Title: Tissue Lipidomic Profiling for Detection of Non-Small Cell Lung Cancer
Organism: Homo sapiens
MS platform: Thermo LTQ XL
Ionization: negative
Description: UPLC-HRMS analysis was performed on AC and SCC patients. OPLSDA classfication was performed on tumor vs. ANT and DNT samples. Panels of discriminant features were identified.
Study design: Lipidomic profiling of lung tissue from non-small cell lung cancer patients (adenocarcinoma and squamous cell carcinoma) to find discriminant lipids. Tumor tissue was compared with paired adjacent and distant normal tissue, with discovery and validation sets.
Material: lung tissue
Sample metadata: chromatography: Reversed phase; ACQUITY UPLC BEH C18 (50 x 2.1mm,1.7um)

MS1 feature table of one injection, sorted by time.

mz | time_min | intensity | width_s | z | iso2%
295.2270 | 2.11 | 6.6e4 | 10 | - | -
139.9974 | 2.11 | 6.0e4 | 6 | - | -
479.3142 | 2.11 | 5.9e4 | 16 | - | -
413.3078 | 2.11 | 5.7e4 | 10 | - | -
929.5773 | 2.11 | 5.4e4 | 6 | - | -
842.4729 | 2.11 | 5.1e4 | 22 | - | -
567.3501 | 2.11 | 5.0e4 | 29 | - | -
273.1338 | 2.11 | 4.8e4 | 11 | - | -
353.1601 | 2.11 | 4.7e4 | 22 | - | -
162.8378 | 2.11 | 4.7e4 | 12 | - | -
123.0184 | 2.11 | 4.3e4 | 77 | - | -
596.3924 | 2.13 | 4.3e5 | 11 | 1 | -
139.0055 | 2.13 | 4.2e5 | 11 | - | -
491.3732 | 2.13 | 4.1e5 | 12 | 1 | -
327.2899 | 2.13 | 2.5e5 | 8 | - | -
575.4675 | 2.13 | 2.5e5 | 14 | 1 | -
462.3248 | 2.13 | 2.4e5 | 12 | - | -
743.3641 | 2.13 | 2.1e5 | 6 | 1 | -
565.4465 | 2.13 | 1.7e5 | 12 | - | -
733.3363 | 2.13 | 1.4e5 | 10 | 1 | 58
357.2793 | 2.13 | 1.2e5 | 10 | - | -
774.4915 | 2.13 | 1.1e5 | 9 | - | -
622.4076 | 2.13 | 1.0e5 | 14 | - | -
697.3579 | 2.13 | 1.0e5 | 8 | - | -
311.2012 | 2.13 | 1.0e5 | 15 | - | -
563.4304 | 2.13 | 9.9e4 | 10 | - | -
221.0114 | 2.13 | 9.4e4 | 21 | - | -
504.3481 | 2.13 | 8.8e4 | 5 | - | -
499.3788 | 2.13 | 8.4e4 | 17 | - | -
298.0692 | 2.13 | 8.3e4 | 28 | - | -
321.2193 | 2.13 | 7.9e4 | 23 | - | -
523.4359 | 2.13 | 7.2e4 | 12 | - | -
609.4725 | 2.13 | 7.1e4 | 16 | - | -
355.2849 | 2.13 | 6.1e4 | 20 | - | -
456.1286 | 2.13 | 6.0e4 | 8 | - | -
440.3457 | 2.13 | 5.8e4 | 10 | - | -
259.1182 | 2.13 | 4.7e4 | 24 | - | -
160.0502 | 2.13 | 4.5e4 | 118 | - | -
567.4623 | 2.15 | 1.7e5 | 16 | 1 | -
461.3629 | 2.15 | 8.0e4 | 11 | - | -
308.0982 | 2.15 | 7.7e4 | 55 | - | -
257.1752 | 2.15 | 6.9e4 | 17 | - | -
134.0457 | 2.15 | 6.8e4 | 39 | - | -
368.2647 | 2.15 | 6.5e4 | 8 | - | -
481.3892 | 2.15 | 5.5e4 | 15 | - | -
193.0346 | 2.15 | 4.6e4 | 24 | - | -
285.2065 | 2.15 | 4.6e4 | 17 | - | -
505.3332 | 2.17 | 4.9e5 | 12 | 1 | -
488.3404 | 2.17 | 3.1e5 | 9 | - | -
535.3993 | 2.17 | 2.1e5 | 15 | 1 | -
395.2739 | 2.17 | 7.5e4 | 15 | - | -
834.5483 | 2.17 | 7.2e4 | 11 | - | -
162.9811 | 2.17 | 6.6e4 | 128 | - | -
236.0953 | 2.17 | 6.4e4 | 16 | - | -
187.0604 | 2.17 | 4.2e4 | 16 | - | -
485.2930 | 2.19 | 3.2e5 | 9 | 1 | -
655.4204 | 2.19 | 3.1e5 | 9 | 1 | -
967.5691 | 2.19 | 1.9e5 | 10 | 1 | 46
595.4854 | 2.19 | 8.0e4 | 17 | - | -
248.9725 | 2.19 | 7.0e4 | 9 | - | -
219.0445 | 2.19 | 5.8e4 | 25 | - | -
264.0637 | 2.19 | 5.6e4 | 17 | - | -
809.4961 | 2.19 | 5.6e4 | 19 | - | -
187.0248 | 2.19 | 5.1e4 | 62 | - | -
477.3032 | 2.23 | 2.1e5 | 17 | 1 | -
465.2693 | 2.23 | 2.0e5 | 10 | - | -
531.3448 | 2.23 | 1.9e5 | 10 | 1 | 33
465.2762 | 2.23 | 1.7e5 | 10 | - | -
307.2638 | 2.23 | 1.1e5 | 11 | - | -
437.3630 | 2.23 | 7.6e4 | 10 | - | -
174.8597 | 2.23 | 7.1e4 | 14 | - | -
465.2599 | 2.23 | 6.5e4 | 7 | - | -
116.3265 | 2.23 | 6.3e4 | 8 | - | -
115.0385 | 2.23 | 5.7e4 | 64 | - | -
288.0719 | 2.23 | 4.0e4 | 15 | - | -
109.9980 | 2.23 | 3.7e4 | 45 | - | -
341.2691 | 2.25 | 1.2e5 | 18 | - | -
313.2742 | 2.25 | 1.1e5 | 9 | - | -
533.2904 | 2.25 | 9.9e4 | 13 | - | -
587.3574 | 2.25 | 6.2e4 | 13 | - | -
168.0038 | 2.25 | 5.9e4 | 44 | - | -
785.4964 | 2.25 | 5.6e4 | 21 | - | -
667.0614 | 2.25 | 5.2e4 | 36 | - | -
931.5924 | 2.25 | 4.5e4 | 9 | - | -
199.0917 | 2.25 | 4.4e4 | 55 | - | -
139.0055 | 2.26 | 4.6e5 | 14 | - | -
455.2830 | 2.26 | 3.5e5 | 10 | 1 | -
393.2772 | 2.26 | 2.3e5 | 16 | 1 | -
370.2778 | 2.26 | 2.1e5 | 11 | 1 | -
475.3785 | 2.26 | 9.5e4 | 14 | - | -
210.0047 | 2.26 | 8.8e4 | 133 | - | -
787.5125 | 2.26 | 8.2e4 | 13 | - | -
994.5890 | 2.26 | 4.9e4 | 11 | - | -
803.5057 | 2.26 | 4.5e4 | 13 | - | -
213.9883 | 2.26 | 3.6e4 | 61 | - | -
499.3071 | 2.28 | 3.1e5 | 13 | 1 | -
723.5948 | 2.28 | 1.9e5 | 8 | 1 | -
463.3092 | 2.28 | 1.2e5 | 8 | - | -
535.1804 | 2.28 | 5.9e4 | 8 | - | -
533.1798 | 2.28 | 5.7e4 | 12 | - | -
648.4238 | 2.28 | 5.4e4 | 14 | - | -
489.2885 | 2.28 | 4.5e4 | 10 | - | -
593.3682 | 2.28 | 4.5e4 | 11 | - | -
212.8484 | 2.28 | 4.0e4 | 47 | - | -
273.0975 | 2.28 | 3.5e4 | 8 | - | -
132.0287 | 2.30 | 4.9e5 | 17 | - | -
459.3260 | 2.30 | 3.9e5 | 18 | 1 | -
454.3215 | 2.30 | 1.9e5 | 12 | - | -
495.3022 | 2.30 | 1.8e5 | 6 | 1 | -
501.3235 | 2.30 | 1.3e5 | 12 | - | -
532.1806 | 2.30 | 5.7e4 | 7 | - | -
295.2271 | 2.30 | 4.0e4 | 47 | - | -
514.3563 | 2.30 | 3.9e4 | 9 | - | -
445.0837 | 2.32 | 1.6e5 | 10 | 1 | 18
498.3114 | 2.32 | 8.7e4 | 16 | - | -
512.2435 | 2.32 | 7.8e4 | 12 | - | -
525.3242 | 2.32 | 7.3e4 | 7 | - | -
641.1065 | 2.32 | 6.6e4 | 23 | - | -
231.0149 | 2.32 | 3.9e4 | 43 | - | -
184.0140 | 2.32 | 3.6e4 | 50 | - | -
126.0294 | 2.32 | 3.1e4 | 20 | - | -
551.3581 | 2.36 | 3.5e5 | 16 | 1 | 11
180.8582 | 2.36 | 6.9e4 | 17 | - | -
581.1394 | 2.36 | 5.0e4 | 16 | - | -
439.3214 | 2.36 | 4.7e4 | 9 | - | -
136.8902 | 2.36 | 4.4e4 | 42 | - | -
179.0198 | 2.36 | 4.1e4 | 13 | - | -
194.0096 | 2.36 | 3.6e4 | 49 | - | -
172.0250 | 2.36 | 3.4e4 | 8 | - | -
425.3630 | 2.38 | 4.1e5 | 11 | 1 | -
451.3246 | 2.38 | 8.7e4 | 16 | 1 | -
540.2992 | 2.38 | 4.8e4 | 8 | - | -
207.0144 | 2.38 | 3.2e4 | 27 | - | -
441.3944 | 2.38 | 2.8e4 | 8 | - | -
120.0187 | 2.40 | 3.6e4 | 41 | - | -
179.0450 | 2.40 | 3.1e4 | 5 | - | -
502.3268 | 2.40 | 2.8e4 | 9 | - | -
170.0449 | 2.40 | 2.7e4 | 19 | - | -
560.3714 | 2.42 | 1.3e5 | 14 | - | -
383.3524 | 2.42 | 8.3e4 | 10 | - | -
606.4135 | 2.42 | 3.4e4 | 12 | - | -
431.2926 | 2.42 | 3.2e4 | 5 | - | -
182.0452 | 2.42 | 3.1e4 | 20 | - | -
185.1171 | 2.42 | 2.9e4 | 13 | - | -
197.0091 | 2.42 | 2.8e4 | 25 | - | -
580.3985 | 2.44 | 3.7e4 | 10 | - | -
150.0546 | 2.44 | 3.1e4 | 13 | - | -
150.0011 | 2.44 | 2.9e4 | 33 | - | -
140.0239 | 2.44 | 2.9e4 | 35 | - | -
153.0179 | 2.44 | 2.7e4 | 15 | - | -
427.3210 | 2.44 | 2.6e4 | 15 | - | -
511.3086 | 2.46 | 3.6e5 | 13 | 1 | -
1074.9158 | 2.46 | 4.3e4 | 13 | - | -
795.5492 | 2.46 | 2.9e4 | 9 | - | -
479.3191 | 2.49 | 3.8e5 | 13 | 1 | -
172.0966 | 2.49 | 2.9e4 | 35 | - | -
146.9645 | 2.49 | 2.9e4 | 33 | - | -
213.1122 | 2.49 | 2.7e4 | 21 | - | -
162.8377 | 2.51 | 1.5e5 | 8 | - | -
160.8406 | 2.51 | 1.4e5 | 12 | - | -
567.0875 | 2.51 | 4.2e4 | 13 | - | -
164.8348 | 2.51 | 3.8e4 | 13 | - | -
156.0553 | 2.51 | 3.4e4 | 40 | - | -
758.4971 | 2.51 | 2.8e4 | 14 | - | -
143.0339 | 2.51 | 2.7e4 | 34 | - | -
582.4130 | 2.53 | 1.4e5 | 15 | - | -
608.4282 | 2.53 | 1.0e5 | 17 | - | -
858.5493 | 2.53 | 3.7e4 | 28 | - | -
118.9910 | 2.53 | 3.5e4 | 42 | - | -
218.9812 | 2.53 | 2.6e4 | 21 | - | -
580.3613 | 2.55 | 3.3e5 | 20 | 1 | -
521.0817 | 2.55 | 8.6e4 | 10 | 1 | -
465.3160 | 2.55 | 5.1e4 | 13 | - | -
239.0275 | 2.55 | 3.2e4 | 21 | - | -
145.0393 | 2.55 | 3.0e4 | 30 | - | -
492.3761 | 2.55 | 3.0e4 | 8 | - | -
125.8985 | 2.55 | 3.0e4 | 29 | - | -
409.3680 | 2.55 | 2.8e4 | 12 | - | -
632.4292 | 2.57 | 5.6e4 | 13 | 1 | -
154.0396 | 2.57 | 2.8e4 | 24 | - | -
215.1278 | 2.57 | 2.7e4 | 35 | - | -
226.9774 | 2.57 | 2.7e4 | 13 | - | -
518.3604 | 2.59 | 3.8e5 | 16 | 1 | -
657.3756 | 2.59 | 7.7e4 | 13 | 1 | -
583.4161 | 2.59 | 5.4e4 | 14 | - | -
476.3405 | 2.59 | 4.5e4 | 15 | - | -
132.0552 | 2.59 | 3.4e4 | 36 | - | -
606.3777 | 2.63 | 1.5e5 | 14 | - | -
136.0389 | 2.63 | 3.2e4 | 40 | - | -
579.3596 | 2.65 | 1.4e5 | 12 | - | -
498.3614 | 2.65 | 1.2e5 | 12 | 1 | -
609.4319 | 2.65 | 3.9e4 | 13 | - | -
124.0388 | 2.65 | 2.6e4 | 27 | - | -
121.0391 | 2.67 | 8.8e4 | 42 | - | -
157.0141 | 2.67 | 5.2e4 | 123 | - | -
567.3660 | 2.67 | 5.1e4 | 9 | - | -
582.3660 | 2.67 | 2.9e4 | 15 | - | -
517.3657 | 2.67 | 2.9e4 | 10 | - | -
522.3550 | 2.69 | 5.1e4 | 17 | - | -
106.0394 | 2.69 | 3.5e4 | 34 | - | -
